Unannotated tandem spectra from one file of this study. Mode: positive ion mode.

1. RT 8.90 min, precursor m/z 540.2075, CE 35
[466.149, 2]|[364.159, 100].

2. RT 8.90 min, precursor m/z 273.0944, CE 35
[268.049, 3]|[256.119, 9]|[256.063, 2]|[255.211, 2]|[255.113, 2]|[255.084, 15]|[250.038, 10]|[249.980, 4]|[245.070, 5]|[245.001, 16]|[232.028, 3]|[230.093, 2]|[227.059, 5]|[216.092, 6]|[215.089, 100]|[214.990, 2]|[213.112, 12]|[209.116, 4]|[196.112, 8]|[187.058, 12]|[181.049, 4]|[173.107, 4]|[85.028, 4].

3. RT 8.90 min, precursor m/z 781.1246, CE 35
[606.124, 13]|[606.060, 9]|[605.168, 5]|[605.120, 90]|[430.079, 15]|[429.039, 100]|[428.066, 3]|[428.029, 2]|[411.058, 3]|[411.023, 2]|[410.019, 11]|[372.052, 3]|[354.040, 3]|[350.029, 6]|[350.002, 4]|[322.033, 2]|[294.037, 7]|[294.016, 4]|[252.024, 4]|[234.013, 2].

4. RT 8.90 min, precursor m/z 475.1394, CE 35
[458.109, 11]|[457.129, 10]|[432.152, 8]|[431.149, 54]|[431.115, 5]|[415.997, 24]|[415.090, 6]|[415.035, 10]|[399.188, 9]|[387.159, 25]|[371.193, 6]|[339.086, 10]|[336.040, 12]|[325.047, 6]|[322.079, 8]|[321.076, 80]|[319.060, 14]|[303.065, 37]|[301.049, 7]|[300.835, 5]|[300.140, 6]|[300.123, 7]|[299.136, 43]|[299.103, 4]|[277.086, 30]|[274.040, 9]|[260.079, 11]|[259.075, 100].

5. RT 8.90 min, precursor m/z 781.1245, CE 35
[430.079, 16]|[429.039, 100]|[428.066, 4]|[428.029, 2]|[411.058, 3]|[372.052, 4]|[372.021, 2]|[350.030, 6]|[350.002, 4]|[322.033, 2]|[294.037, 8]|[252.024, 4].

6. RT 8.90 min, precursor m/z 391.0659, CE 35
[350.030, 4]|[320.018, 2]|[304.062, 3]|[303.059, 100]|[294.037, 2]|[218.047, 2]|[215.039, 10]|[215.025, 4]|[197.068, 6]|[121.030, 6].

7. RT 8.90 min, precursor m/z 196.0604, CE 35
[178.003, 3]|[177.951, 3]|[121.961, 5]|[120.991, 100].

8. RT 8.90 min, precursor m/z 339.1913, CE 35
[321.119, 2]|[310.011, 5]|[281.129, 11]|[281.109, 18]|[281.090, 8]|[280.106, 75]|[278.042, 4]|[263.099, 6]|[238.113, 5]|[219.053, 5]|[197.104, 4]|[196.101, 66]|[196.089, 27]|[179.074, 5]|[178.090, 8]|[164.073, 3]|[163.042, 7]|[145.051, 3]|[144.104, 4]|[137.081, 6]|[137.062, 14]|[136.078, 100]|[134.098, 19].

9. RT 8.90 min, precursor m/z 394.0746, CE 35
[218.902, 2]|[218.021, 100].

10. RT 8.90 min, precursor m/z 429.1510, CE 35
[281.132, 12]|[280.110, 100]|[263.084, 11]|[195.044, 3]|[194.041, 57]|[193.084, 10].

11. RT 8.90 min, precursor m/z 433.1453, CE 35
[416.153, 23]|[416.098, 15]|[415.172, 65]|[410.022, 22]|[405.188, 27]|[393.014, 8]|[392.011, 23]|[388.161, 12]|[387.017, 10]|[378.095, 33]|[373.020, 9]|[360.085, 8]|[337.091, 10]|[322.917, 9]|[303.066, 11]|[302.057, 9]|[287.985, 10]|[269.088, 22]|[258.125, 100]|[258.112, 13]|[258.074, 14]|[257.135, 16]|[257.116, 21]|[257.099, 14]|[237.072, 13]|[223.096, 14]|[202.063, 25]|[184.052, 41].

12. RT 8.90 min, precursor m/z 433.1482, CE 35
[416.156, 4]|[416.101, 5]|[415.173, 12]|[410.023, 9]|[405.188, 6]|[392.011, 10]|[387.019, 4]|[373.022, 7]|[353.957, 4]|[320.920, 4]|[317.032, 3]|[269.088, 5]|[258.185, 100]|[258.148, 7]|[258.112, 28]|[258.074, 10]|[257.150, 4]|[257.129, 12]|[257.114, 6]|[257.101, 13]|[257.079, 8]|[257.042, 15]|[256.134, 4]|[256.097, 11]|[241.107, 4]|[237.072, 5]|[223.096, 6]|[137.059, 4].

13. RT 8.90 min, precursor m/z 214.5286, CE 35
[209.985, 43]|[206.025, 10]|[197.111, 84]|[197.092, 15]|[197.081, 11]|[196.133, 29]|[196.107, 10]|[196.097, 26]|[196.060, 7]|[196.043, 27]|[191.974, 100]|[187.126, 4]|[187.086, 6]|[186.113, 4]|[186.091, 6]|[179.081, 6]|[169.116, 9]|[168.102, 10]|[167.101, 4]|[154.086, 4]|[154.032, 16]|[139.105, 4]|[137.071, 5]|[121.028, 7]|[117.085, 17]|[116.070, 5]|[114.066, 6]|[72.081, 38].

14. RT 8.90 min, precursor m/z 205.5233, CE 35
[204.018, 3]|[194.998, 2]|[192.018, 6]|[188.091, 4]|[188.071, 6]|[187.072, 3]|[186.007, 13]|[183.023, 8]|[182.995, 14]|[182.003, 6]|[178.086, 9]|[178.050, 21]|[177.967, 9]|[177.102, 3]|[177.091, 3]|[174.007, 8]|[163.075, 13]|[163.003, 6]|[162.076, 3]|[160.076, 10]|[159.117, 9]|[144.992, 28]|[144.066, 4]|[122.032, 7]|[121.028, 100]|[115.039, 4]|[97.028, 10]|[85.028, 2].

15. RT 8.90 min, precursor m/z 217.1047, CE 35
[213.007, 3]|[212.984, 89]|[210.044, 3]|[208.014, 7]|[200.164, 3]|[200.071, 5]|[199.112, 7]|[199.097, 4]|[198.113, 6]|[194.997, 7]|[194.974, 27]|[194.011, 12]|[193.990, 3]|[190.086, 4]|[189.102, 6]|[189.091, 4]|[176.972, 13]|[175.076, 4]|[161.081, 13]|[158.060, 10]|[157.076, 22]|[144.081, 8]|[143.070, 100]|[125.060, 42]|[115.075, 5]|[97.065, 11]|[79.054, 4]|[69.070, 7].

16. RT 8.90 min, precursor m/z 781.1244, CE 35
[605.120, 4]|[430.079, 2]|[429.106, 6]|[429.076, 100]|[410.054, 2]|[410.019, 10]|[354.040, 2]|[350.030, 4]|[350.002, 2]|[294.037, 5]|[252.024, 3].

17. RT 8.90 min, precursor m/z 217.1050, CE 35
[212.991, 17]|[212.978, 15]|[200.123, 5]|[200.065, 6]|[199.118, 5]|[199.103, 8]|[199.091, 10]|[198.118, 6]|[198.107, 7]|[195.003, 9]|[194.990, 10]|[194.968, 82]|[194.007, 7]|[193.996, 9]|[189.107, 8]|[189.096, 11]|[189.086, 5]|[176.977, 27]|[176.005, 6]|[175.080, 6]|[157.080, 15]|[144.077, 8]|[143.074, 65]|[125.062, 100]|[115.078, 6]|[97.067, 13]|[79.056, 7]|[69.071, 9].

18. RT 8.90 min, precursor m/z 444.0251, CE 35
[427.034, 12]|[426.996, 8]|[425.993, 100]|[408.019, 6]|[407.984, 4]|[401.054, 8]|[401.020, 5]|[399.041, 17]|[398.034, 23]|[398.000, 3]|[388.021, 11]|[387.988, 6]|[386.985, 86]|[382.038, 8]|[382.007, 5]|[369.006, 14]|[368.976, 5]|[355.049, 4]|[354.041, 3]|[352.002, 6]|[351.974, 3]|[343.025, 9]|[342.998, 5]|[326.021, 3]|[325.022, 5]|[306.988, 9]|[267.998, 7]|[267.979, 3].

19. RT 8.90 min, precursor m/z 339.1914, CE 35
[281.129, 13]|[281.109, 15]|[281.090, 6]|[263.099, 4]|[238.113, 5]|[238.098, 2]|[197.104, 4]|[196.089, 5]|[179.074, 3]|[178.090, 7]|[164.074, 3]|[163.042, 3]|[145.052, 2]|[144.104, 3]|[137.081, 6]|[137.062, 6]|[136.078, 100]|[134.098, 18].

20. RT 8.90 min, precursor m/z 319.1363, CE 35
[262.042, 9]|[261.069, 100].

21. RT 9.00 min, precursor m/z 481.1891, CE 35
[306.091, 10]|[305.123, 100].

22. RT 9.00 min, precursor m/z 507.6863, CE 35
[499.202, 26]|[499.155, 16]|[498.701, 71]|[498.654, 47]|[494.210, 19]|[494.164, 12]|[493.709, 47]|[493.663, 30]|[484.703, 11]|[467.108, 10]|[451.162, 16]|[451.121, 10]|[435.177, 12]|[434.677, 36]|[434.176, 100]|[434.138, 62]|[428.121, 54]|[428.083, 35]|[420.178, 13]|[410.054, 13]|[349.998, 10]|[331.987, 15]|[331.960, 13]|[266.126, 15]|[265.123, 27]|[265.105, 64]|[264.982, 14]|[148.063, 15].

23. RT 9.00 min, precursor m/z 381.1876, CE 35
[363.189, 3]|[363.160, 2]|[319.169, 10]|[319.144, 5]|[318.186, 12]|[318.165, 100]|[318.141, 55]|[317.175, 30]|[315.184, 5]|[315.160, 3]|[269.175, 2]|[267.178, 3]|[254.164, 6]|[254.147, 3]|[252.148, 2]|[236.091, 3]|[235.073, 5]|[205.088, 7]|[205.076, 3]|[187.083, 6]|[187.072, 2].

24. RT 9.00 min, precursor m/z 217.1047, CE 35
[212.991, 100]|[212.978, 96]|[208.020, 11]|[208.008, 8]|[200.077, 9]|[200.065, 8]|[199.118, 14]|[199.105, 11]|[199.092, 14]|[199.081, 15]|[199.070, 8]|[194.979, 40]|[194.968, 36]|[194.017, 16]|[194.006, 17]|[189.107, 13]|[189.097, 19]|[189.085, 9]|[176.977, 22]|[175.081, 13]|[158.064, 11]|[157.080, 27]|[144.077, 12]|[143.074, 23]|[125.062, 51]|[97.067, 15]|[70.066, 11]|[69.071, 9].

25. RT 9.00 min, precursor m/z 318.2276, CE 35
[295.913, 7]|[295.892, 7]|[277.009, 20]|[276.990, 17]|[261.140, 27]|[261.122, 29]|[259.163, 7]|[259.146, 7]|[258.998, 3]|[258.980, 7]|[242.155, 43]|[242.139, 43]|[157.126, 16]|[140.118, 6]|[139.115, 100]|[121.098, 6]|[111.119, 6]|[85.030, 8].

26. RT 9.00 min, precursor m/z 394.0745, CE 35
[218.012, 100].

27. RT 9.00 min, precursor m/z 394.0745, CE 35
[217.968, 100].

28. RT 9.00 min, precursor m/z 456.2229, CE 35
[450.917, 14]|[439.126, 6]|[438.978, 18]|[438.212, 31]|[438.177, 11]|[438.060, 7]|[432.907, 15]|[412.072, 10]|[411.060, 7]|[397.114, 12]|[384.039, 12]|[374.708, 10]|[358.070, 6]|[337.053, 7]|[286.139, 5]|[281.194, 7]|[281.135, 8]|[281.101, 16]|[280.191, 100]|[280.154, 21]|[280.118, 19]|[280.013, 7]|[275.045, 6]|[274.040, 32]|[262.143, 7]|[221.081, 8]|[199.988, 6]|[142.939, 5].

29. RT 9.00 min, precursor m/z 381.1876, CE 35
[363.189, 4]|[363.160, 2]|[319.169, 2]|[318.186, 12]|[318.165, 100]|[318.141, 55]|[317.175, 2]|[315.184, 5]|[315.160, 2]|[267.178, 3]|[254.164, 5]|[254.147, 3]|[252.148, 2]|[236.091, 4]|[235.088, 14]|[235.073, 3]|[205.088, 4]|[187.083, 4]|[187.072, 2].

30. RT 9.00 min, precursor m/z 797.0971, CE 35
[622.097, 2]|[621.094, 9]|[621.029, 3]|[446.053, 10]|[446.013, 7]|[445.081, 6]|[445.050, 100]|[426.028, 8]|[425.990, 5]|[370.013, 4]|[369.983, 2]|[352.002, 2].
